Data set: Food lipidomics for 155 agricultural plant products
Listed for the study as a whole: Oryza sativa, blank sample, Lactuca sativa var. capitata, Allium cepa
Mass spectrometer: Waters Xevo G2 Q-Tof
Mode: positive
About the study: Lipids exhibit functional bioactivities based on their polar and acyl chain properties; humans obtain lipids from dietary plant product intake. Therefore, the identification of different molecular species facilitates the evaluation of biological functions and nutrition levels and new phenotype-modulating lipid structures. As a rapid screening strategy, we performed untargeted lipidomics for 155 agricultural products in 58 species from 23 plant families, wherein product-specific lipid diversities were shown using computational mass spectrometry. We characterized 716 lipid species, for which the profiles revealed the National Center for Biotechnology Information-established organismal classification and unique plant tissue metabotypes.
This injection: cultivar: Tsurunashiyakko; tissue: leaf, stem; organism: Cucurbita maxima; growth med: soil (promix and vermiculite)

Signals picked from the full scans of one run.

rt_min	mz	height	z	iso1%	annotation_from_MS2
0.24	441.114	3.2e4	1	21
0.25	219.028	1.8e3	-	-
0.26	455.130	9.3e3	1	18
0.26	156.042	3.4e3	-	-
0.26	155.154	2.5e3	-	-
0.26	219.026	1.9e3	-	-
0.26	118.086	1.8e3	-	-
0.27	420.183	3.6e3	-	-
0.27	183.185	2.3e3	1	11
0.29	291.047	1.2e4	1	9
0.30	203.053	1.6e3	-	-
0.30	305.069	1.6e3	-	-
0.31	275.074	2.8e3	-	-
0.31	121.064	2.2e3	1	17
0.31	165.102	1.9e3	-	-
0.32	425.147	3.1e3	-	-
0.32	189.039	2.2e3	-	-
0.32	202.123	2.9e3	-	-
0.48	269.200	1.8e3	-	-
0.59	270.203	2.0e3	-	-
0.61	225.197	2.3e3	-	-
0.65	269.201	9.4e3	-	-
0.75	218.154	2.0e3	-	-
0.78	268.192	5.9e3	-	-
0.79	267.185	1.2e4	-	-
0.92	227.164	3.4e3	-	-
0.95	292.227	2.6e3	-	-
1.00	221.117	1.9e3	-	-
1.26	309.119	1.6e3	-	-
1.26	149.024	5.0e3	1	7
1.28	518.323	7.0e3	1	28
1.28	316.284	6.8e3	-	-
1.28	279.158	2.1e3	1	16
1.38	297.203	2.1e3	1	19
1.39	275.222	2.1e3	1	19
1.40	257.211	3.8e3	-	-
1.49	318.299	7.4e3	1	26
1.49	353.268	6.2e3	1	24
1.49	497.310	1.8e3	-	-
1.50	320.257	1.7e4	1	31	C20H34NO2+
1.50	532.348	3.7e3	1	33
1.50	409.274	3.3e3	-	-
1.50	537.301	2.0e3	1	27
1.59	957.775	1.6e3	-	-
1.67	342.301	1.6e3	1	33
1.69	520.338	3.4e3	-	-
1.70	302.305	4.6e3	1	29
1.71	409.273	1.7e3	-	-
1.76	274.156	2.0e3	-	-
1.78	504.323	3.2e4	1	33
1.78	487.296	1.6e4	1	31
1.78	545.351	4.3e3	-	-
1.81	228.231	3.5e3	-	-
1.85	957.779	9.6e3	2	59
1.85	957.526	8.2e3	2	99
1.85	957.278	3.6e3	-	-
1.85	1276.036	3.3e3	3	236
1.88	344.316	2.0e3	1	17
1.90	496.339	1.0e4	1	27	LPC 16:0, C24H50NO7P [M+H]+
1.93	454.291	3.5e3	1	21
1.93	243.208	2.4e3	-	-
1.95	335.258	5.1e3	1	27
1.95	393.278	2.0e3	-	-
1.95	384.313	1.8e3	-	-
1.97	353.268	4.8e4	1	26	C21H37O4+
1.97	261.221	1.8e4	1	15
1.97	375.252	1.4e4	1	27	C21H36NaO4+
1.97	370.295	9.0e3	-	-
1.97	953.281	3.3e3	-	-
1.97	384.309	2.2e3	-	-
2.00	953.779	1.1e4	-	-
2.00	1270.707	1.1e4	3	229
2.00	953.530	9.9e3	2	94
2.00	954.279	5.6e3	-	-
2.00	1272.703	4.5e3	-	-
2.00	1273.051	1.8e3	-	-
2.04	348.291	1.2e4	1	19	C22H38NO2+
2.04	619.434	6.7e3	1	31
2.04	618.427	6.2e3	-	-
2.04	954.289	1.6e3	-	-
2.05	398.306	8.4e3	1	27
2.15	383.315	3.2e3	1	27
2.16	566.381	1.9e5	1	32
2.16	588.360	1.7e3	-	-
2.17	374.307	1.7e3	1	25
2.24	337.271	3.6e3	-	-
2.26	263.238	8.8e3	-	-
2.26	355.284	8.3e3	1	21
2.26	377.267	4.8e3	-	-
2.26	245.226	3.6e3	-	-
2.27	315.253	4.4e4	1	23
2.27	259.190	4.1e3	-	-
2.27	241.180	3.9e3	-	-
2.27	372.309	3.2e3	1	17
2.27	301.237	2.9e3	-	-
2.32	400.321	1.3e4	1	25
2.34	1163.001	4.0e3	3	231
2.35	256.264	1.3e4	1	18
2.37	826.523	4.3e3	-	-
2.40	827.522	2.1e3	-	-
2.41	784.476	4.0e3	1	38
2.48	331.284	1.1e4	-	-
2.48	313.273	9.4e3	-	-
2.50	1158.007	2.0e4	3	116
2.53	583.414	3.3e4	1	46
2.53	565.405	1.1e4	-	-
2.53	566.398	7.7e3	-	-
2.53	1159.343	4.4e3	-	-
2.53	181.122	3.6e3	-	-
2.56	601.423	1.2e5	1	41	C40H57O4+
2.56	600.417	7.3e4	-	-
2.57	599.411	3.7e3	-	-
2.57	617.419	1.9e3	1	50
2.57	636.425	1.8e3	1	23
2.58	357.300	6.6e3	-	-
2.58	1077.888	2.6e3	3	104
2.58	339.289	2.5e3	-	-
2.60	567.416	1.8e3	1	36
2.61	402.337	3.1e4	1	30	C26H44NO2+
2.61	419.781	1.6e3	-	-
2.63	820.553	4.3e3	-	-
2.65	282.222	2.2e4	-	-	C20H28N+
2.68	601.425	3.7e5	1	40	C40H57O4+
2.68	583.415	3.4e4	1	46
2.68	491.353	3.0e3	-	-
2.68	1073.225	1.8e3	-	-
2.69	228.197	6.1e3	-	-
2.69	986.609	4.0e3	1	57
2.69	221.153	2.3e3	-	-
2.75	804.538	2.6e3	1	43
2.76	810.530	2.2e3	-	-
2.79	284.294	1.8e4	1	20
2.79	762.493	1.0e4	1	23
2.82	822.560	2.2e3	1	53
2.83	228.196	4.7e3	-	-
2.86	433.795	8.6e3	2	59
2.86	432.789	3.3e3	2	48
2.86	567.418	2.5e3	1	40
2.86	184.075	2.2e3	-	-
2.88	848.578	2.5e4	1	50
2.88	806.532	1.8e4	1	49
2.88	441.794	3.6e3	2	67
2.88	412.771	2.5e3	2	47
2.88	184.072	2.0e3	-	-
2.91	410.770	1.7e3	-	-
2.94	824.550	2.4e4	1	55
2.94	611.467	6.4e3	1	43
2.94	404.351	4.0e3	-	-
2.94	359.314	3.5e3	-	-
2.94	809.554	3.0e3	-	-
2.94	777.513	2.7e3	-	-
2.94	820.548	2.2e3	-	-
2.94	830.510	2.0e3	-	-
2.96	773.517	5.8e3	1	45
2.96	379.260	2.1e3	1	34
2.96	789.513	2.0e3	1	45
2.97	794.534	2.0e3	-	-
3.02	601.422	6.7e4	1	38	C40H57O4+
3.02	600.415	4.7e4	-	-
3.02	441.795	1.7e3	-	-
3.05	850.590	5.6e3	1	51
3.05	434.807	2.1e3	2	33
3.07	585.427	3.8e4	1	40	C40H57O3+
3.09	584.420	1.9e4	-	-
3.09	209.082	1.7e3	-	-
3.11	391.283	5.2e4	1	26
3.11	149.024	1.6e4	1	6
3.11	567.417	1.0e4	1	47
3.11	167.034	8.5e3	1	11
3.11	279.158	6.6e3	1	19
3.11	576.434	3.2e3	-	-
3.11	181.123	1.7e3	-	-
3.15	395.366	7.5e3	-	-
3.15	788.541	2.9e3	1	40
3.15	371.318	2.0e3	-	-
3.15	737.504	1.7e3	-	-
3.16	424.792	5.9e3	2	67
3.16	333.258	1.8e3	-	-
3.18	808.553	1.5e4	1	41
3.18	807.533	3.2e3	-	-
3.18	403.769	1.6e3	2	69
3.19	856.521	1.2e5	1	53	C45H78NO12S+
3.19	430.801	8.5e3	2	51
3.21	784.545	6.3e4	1	44
3.21	826.594	2.3e4	1	53
3.21	872.527	6.7e3	-	-
3.21	339.269	6.4e3	2	46
3.21	409.776	6.1e3	2	52
3.21	422.804	5.3e3	2	51
3.21	401.780	4.7e3	2	39
3.21	595.467	2.8e3	-	-
3.21	580.452	2.1e3	-	-
3.23	926.583	1.3e4	1	55
3.23	782.499	2.6e3	-	-
3.26	592.456	1.4e4	1	46
3.26	575.429	8.2e3	1	45
3.26	395.366	6.6e3	-	-
3.26	312.327	3.5e3	-	-
3.26	931.540	1.9e3	-	-
3.26	255.212	1.9e3	-	-
3.26	852.595	1.7e3	1	32
3.29	832.523	2.5e3	-	-
3.29	597.411	1.8e3	-	-
3.29	738.505	6.9e3	1	48
3.29	1092.116	3.0e3	3	146
3.29	1310.733	2.1e3	-	-
3.29	1091.945	2.0e3	3	195
3.30	1310.532	2.1e3	-	-
3.31	772.545	1.6e3	-	-
3.32	700.487	3.5e3	1	42
3.32	391.282	3.4e3	-	-
3.32	767.489	2.9e3	1	47
3.33	338.341	5.2e4	1	25
3.33	750.507	7.6e3	1	49
3.33	599.424	2.1e3	-	-
3.33	810.557	1.8e3	-	-
3.34	594.471	2.9e4	1	45	C35H64NO6+
3.34	397.382	1.7e4	-	-
3.34	577.444	1.6e4	-	-
3.34	1116.668	1.4e4	-	-
3.34	808.552	3.0e3	-	-
3.38	858.537	2.5e4	-	-
3.38	755.522	3.6e3	1	62
3.38	952.605	3.4e3	-	-
3.38	788.526	3.2e3	-	-
3.38	339.270	2.9e3	2	39
3.38	857.520	2.4e3	-	-
3.38	409.776	2.4e3	2	41
3.38	820.523	2.4e3	-	-
3.43	1089.613	6.3e3	-	-
3.43	1307.334	3.7e3	-	-
3.43	969.552	3.6e3	1	92
3.43	419.314	2.9e3	-	-
3.45	551.422	4.5e5	1	43
3.45	568.426	7.8e4	-	-
3.45	569.431	6.7e4	1	29
3.45	613.422	1.3e4	-	-
3.45	567.418	1.2e4	-	-
3.45	533.412	9.3e3	-	-
3.45	175.148	4.6e3	-	-
3.45	429.315	4.0e3	-	-
3.45	460.365	3.3e3	-	-
3.45	193.159	2.5e3	-	-
3.45	549.408	2.2e3	-	-
3.45	219.174	2.1e3	-	-
3.45	471.363	1.8e3	-	-
3.45	333.257	1.7e3	-	-
3.48	724.490	4.0e4	-	-
3.48	764.526	1.8e4	1	60
3.48	707.464	6.6e3	1	41
3.48	586.436	4.5e3	-	-
3.48	726.497	4.0e3	-	-
3.52	954.618	1.3e6	1	54
3.52	834.537	7.9e4	-	-
3.52	613.482	5.4e4	-	-
3.52	776.536	8.4e3	-	-
3.52	752.523	5.5e3	-	-
3.52	812.586	3.1e3	-	-
3.52	702.509	2.1e3	-	-
3.55	833.520	3.3e4	-	-
3.55	572.476	3.0e4	-	-
3.59	778.540	1.4e6	1	47	PC 36:6, C44H76NO8P [M+H]+
3.59	782.553	6.0e3	-	-
3.62	762.529	9.9e4	-	-	PG 34:3, C40H73O10P [M+NH4]+
3.62	573.487	8.6e4	1	44
3.62	745.502	5.9e4	1	45	C40H73O10P [M+H]+
3.62	930.619	2.8e4	-	-
3.62	1523.043	2.5e4	1	82
3.62	1490.013	5.6e3	-	-
3.62	740.520	4.5e3	-	-
3.66	728.524	2.5e4	1	43
3.66	766.545	2.0e4	-	-
3.66	726.508	2.0e4	-	-
3.66	1487.018	6.8e3	1	84
3.66	597.487	5.5e3	-	-
3.66	848.570	1.7e3	1	59
3.69	956.634	1.0e5	-	-
3.69	551.424	5.8e4	1	42
3.69	754.540	5.3e4	1	46
3.69	568.426	2.7e4	-	-
3.69	958.640	2.1e4	-	-
3.69	790.548	4.9e3	-	-
3.69	570.435	3.7e3	-	-
3.69	567.419	2.2e3	-	-
3.73	700.492	5.1e3	1	52
3.73	758.501	4.0e3	-	-
3.73	424.793	1.8e3	-	-
3.77	792.562	2.8e6	1	50
3.77	613.482	3.7e5	1	41	C39H64O5 [M+H]+
3.77	714.551	9.4e4	-	-
3.77	775.535	3.4e4	-	-
3.77	335.257	3.2e4	1	23
3.77	595.473	2.1e4	1	44
3.77	1489.084	1.7e4	-	-
3.77	1491.084	8.2e3	-	-
3.77	337.273	7.1e3	-	-
3.80	780.553	5.2e5	1	47	C44H78NO8P [M+H]+
3.80	783.564	1.5e4	-	-
3.80	742.540	1.1e4	1	57
3.80	1518.057	4.1e3	-	-
3.80	741.513	2.9e3	-	-
3.80	785.560	2.2e3	-	-
3.80	1520.076	1.7e3	-	-
3.84	932.631	5.4e5	1	52
3.84	739.524	5.0e4	-	-
3.84	702.506	3.6e4	1	48
3.84	1465.029	1.9e4	1	96
3.84	730.536	1.3e4	1	41
3.84	1502.051	9.3e3	-	-
3.84	685.480	8.4e3	-	-
3.84	1461.028	3.5e3	-	-
3.87	721.501	5.4e4	1	44
3.87	550.490	4.1e4	-	-
3.87	429.372	1.9e4	-	-
3.87	589.481	1.6e4	-	-
3.87	807.571	6.9e3	-	-
3.87	743.537	6.2e3	-	-
3.87	1489.058	3.3e3	1	89
3.91	575.503	5.9e4	1	41
3.91	764.543	5.8e4	1	43	PG 34:2, C40H75O10P [M+NH4]+
3.91	747.516	3.7e4	1	41
3.91	1503.068	3.0e4	-	-
3.91	1505.080	1.2e4	-	-
3.91	1441.035	7.4e3	-	-
3.91	1468.023	4.2e3	-	-
3.91	1537.110	3.8e3	-	-
3.91	757.358	3.4e3	-	-
3.91	848.583	2.2e3	1	49
3.94	756.553	2.0e6	1	45	PC 34:3, C42H78NO8P [M+H]+
3.94	551.502	8.0e4	1	39
3.94	1513.107	7.1e4	-	-
3.94	1480.071	1.8e4	-	-
3.94	724.520	1.5e4	-	-
3.94	1437.022	1.3e4	1	78
3.94	1515.113	1.2e4	-	-
3.94	1462.022	4.8e3	-	-
3.94	814.609	3.5e3	1	49
3.94	617.509	2.6e3	-	-
3.94	184.074	1.6e3	-	-
3.98	714.506	5.8e5	1	44	PE 34:3, C39H72NO8P [M+H]+
3.98	794.578	2.0e5	1	51
3.98	1428.012	6.5e4	-	-
3.98	1470.056	5.0e4	-	-
3.98	1496.075	1.4e4	-	-
3.98	1491.054	1.4e4	1	91
3.98	1538.117	1.2e4	1	89
3.98	1463.028	7.4e3	-	-
3.98	1534.099	4.3e3	1	49
3.98	1494.055	3.2e3	-	-
3.98	1401.001	2.8e3	-	-
3.98	1499.086	2.3e3	-	-
4.02	782.569	3.8e5	1	48
4.02	740.525	6.6e4	1	46	PE 36:4, C41H74NO8P [M+H]+
4.02	577.519	3.8e4	1	38
4.02	766.558	3.3e4	1	47
4.02	704.522	1.9e4	1	38
4.02	749.533	1.9e4	1	48
4.02	1443.047	8.2e3	1	79
4.02	1454.023	7.0e3	-	-
4.02	1506.085	5.6e3	1	39
4.02	786.574	3.6e3	-	-
4.02	1531.087	2.4e3	1	95
4.05	934.648	4.5e4	-	-
4.05	840.618	1.9e3	-	-
4.09	732.553	3.1e4	1	41
4.09	678.505	5.0e3	-	-
4.09	392.775	1.9e3	-	-
4.09	691.512	1.9e3	-	-
4.12	808.587	2.9e4	1	45
4.16	758.568	1.1e6	1	45	PC 34:2, C42H80NO8P [M+H]+
4.16	770.577	3.7e5	1	48
4.16	591.499	7.0e4	-	-
4.16	1517.138	1.7e4	-	-
4.16	1469.068	1.3e4	-	-
4.16	730.538	9.1e3	1	35
4.16	573.488	8.4e3	-	-
4.16	313.274	7.9e3	-	-
4.16	753.553	7.8e3	1	57
4.16	1472.083	6.9e3	1	55
4.16	1511.116	6.3e3	-	-
4.16	816.622	5.4e3	1	50
4.16	728.525	4.7e3	-	-
4.16	868.643	4.4e3	1	58
4.16	601.520	3.0e3	1	30
4.16	680.518	2.7e3	-	-
4.16	759.427	2.3e3	-	-
4.16	1421.051	2.1e3	-	-
4.20	716.521	2.5e5	1	45	PE 34:2, C39H74NO8P [M+H]+
4.20	960.660	7.6e4	1	55
4.20	577.518	3.1e4	-	-
4.20	1474.085	2.1e4	1	82
4.20	749.533	1.5e4	-	-
4.20	951.585	1.0e4	-	-
4.20	1507.096	5.5e3	1	86
4.23	796.591	1.3e5	1	51
4.23	617.513	2.0e4	1	44
4.23	919.556	3.3e3	1	81
4.23	599.502	2.3e3	-	-
4.27	706.535	5.7e3	-	-
4.27	747.574	3.3e3	-	-
